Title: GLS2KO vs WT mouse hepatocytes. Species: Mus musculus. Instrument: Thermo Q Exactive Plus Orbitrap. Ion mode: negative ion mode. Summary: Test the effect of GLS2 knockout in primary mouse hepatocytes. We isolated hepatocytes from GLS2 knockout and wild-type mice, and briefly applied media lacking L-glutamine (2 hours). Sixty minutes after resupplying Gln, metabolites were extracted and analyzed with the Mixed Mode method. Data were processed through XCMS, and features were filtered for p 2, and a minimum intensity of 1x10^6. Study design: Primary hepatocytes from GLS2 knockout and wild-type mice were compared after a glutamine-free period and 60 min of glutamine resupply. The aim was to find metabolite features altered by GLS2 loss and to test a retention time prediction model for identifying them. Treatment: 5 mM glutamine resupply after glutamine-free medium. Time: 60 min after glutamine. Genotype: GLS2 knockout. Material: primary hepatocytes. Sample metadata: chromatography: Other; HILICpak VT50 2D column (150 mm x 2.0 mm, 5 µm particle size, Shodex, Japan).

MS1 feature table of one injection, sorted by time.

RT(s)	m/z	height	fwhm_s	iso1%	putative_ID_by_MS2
1087	91.0037	3.0e5	11	-
1089	126.7591	2.7e5	5	-
1098	127.0510	4.4e5	6	-
1100	132.0301	1.3e6	18	4
1110	127.0509	6.2e5	3	-
1110	126.7585	6.0e5	4	-
1111	75.0087	3.6e6	32	-
1111	91.0037	3.1e5	29	-
1121	112.9857	3.6e6	32	-
1121	89.0245	3.5e5	60	-
1126	112.9857	3.2e6	10	-
1126	75.0087	3.0e6	10	-
1126	126.7587	5.5e5	4	-
1129	92.0254	1.3e6	10	-
1130	292.7733	5.3e5	118	-
1131	126.9050	6.3e7	10	-
1131	100.9461	1.4e6	10	-
1138	126.7588	4.5e5	4	-
1143	69.0094	6.0e5	26	-
1143	89.0245	3.1e5	22	-
1143	91.0037	2.9e5	23	-
1145	126.9050	5.8e7	17	-
1145	98.9491	4.4e6	26	-
1146	75.0087	3.1e6	17	-
1146	194.8925	6.2e5	214	-
1147	85.0043	2.4e6	26	-	C2HN2O2-
1149	127.0511	3.3e5	5	-
1154	127.0509	2.7e5	5	-
1156	92.0254	1.3e6	31	-	C4H2N3-
1156	91.0037	2.9e5	11	-
1157	98.9490	4.5e6	14	-
1157	112.9857	3.4e6	187	-	C2F3O2-
1157	85.0043	2.4e6	14	-
1157	100.9461	1.5e6	31	-
1157	126.7588	5.8e5	3	-
1162	69.0094	5.7e5	9	-
1162	127.0517	3.6e5	10	-
1166	83.0251	4.5e5	172	-
1170	126.7587	3.9e5	6	-
1175	127.0515	3.4e5	4	-
1188	127.0511	6.5e5	3	-
1191	127.0513	3.6e5	5	-
1198	117.0194	2.8e5	21	-	C4H5O4-
1202	127.0510	4.0e5	4	-
1203	126.7587	5.2e5	4	-
1205	126.9050	7.1e7	172	-
1205	85.0043	2.5e6	157	-	C2HN2O2-
1205	102.0560	4.6e5	215	-
1205	288.1202	3.3e5	12	12
1213	345.0800	4.9e5	14	-
1219	127.0510	5.3e5	3	-
1221	126.7588	6.0e5	7	-
1221	91.0036	3.1e5	12	-
1230	126.7588	3.9e5	3	-
1235	127.0510	4.8e5	6	-
1237	126.7585	3.0e5	3	-
1238	127.0518	3.8e5	5	-
1239	92.0254	1.4e6	157	-	C4H2N3-
1239	248.8433	1.2e6	217	-
1239	250.8403	3.6e5	218	-
1239	211.0014	3.2e5	12	5
1240	91.0037	3.3e5	32	-
1247	126.7589	4.6e5	3	-
1251	127.0510	3.6e5	4	-
1251	126.7587	2.6e5	5	-
1255	127.0512	3.1e5	3	-
1261	126.7585	4.4e5	4	-
1261	127.0510	4.4e5	5	-
1261	91.0037	3.3e5	66	-
1263	126.7587	3.7e5	6	-
1268	127.0509	4.8e5	4	-
1270	126.7589	3.8e5	6	-
1275	75.0087	3.9e6	157	-
1275	89.0244	3.8e5	166	-
1283	98.9491	8.6e6	123	-
1283	306.0767	4.7e6	21	10
1283	100.9461	2.7e6	128	-
1283	328.0587	6.5e5	24	-
1283	433.9893	6.3e5	14	9
1285	126.7585	2.7e5	3	-
1287	127.0514	2.6e5	4	-
1290	126.7588	3.0e5	12	-
1291	127.0510	4.4e5	4	-
1297	127.0510	3.9e5	7	-
1301	103.0401	7.3e5	381	-	C4H7O3-
1306	127.0511	2.7e5	4	-
1314	126.7586	3.9e5	4	-
1314	127.0510	3.3e5	9	-
1314	327.9068	9.2e5	5	3
1322	126.7587	3.3e5	4	-
1329	127.0511	4.6e5	5	-
1332	250.8403	3.0e5	47	-
1333	276.7992	5.5e6	47	-
1333	248.8433	9.8e5	47	-
1337	126.7587	4.5e5	4	-
1337	83.0251	3.9e5	401	-
1339	343.9771	6.2e5	4	6
1339	270.8121	3.7e5	5	-
1339	372.9364	3.4e5	5	-
1342	327.9068	9.3e6	13	4
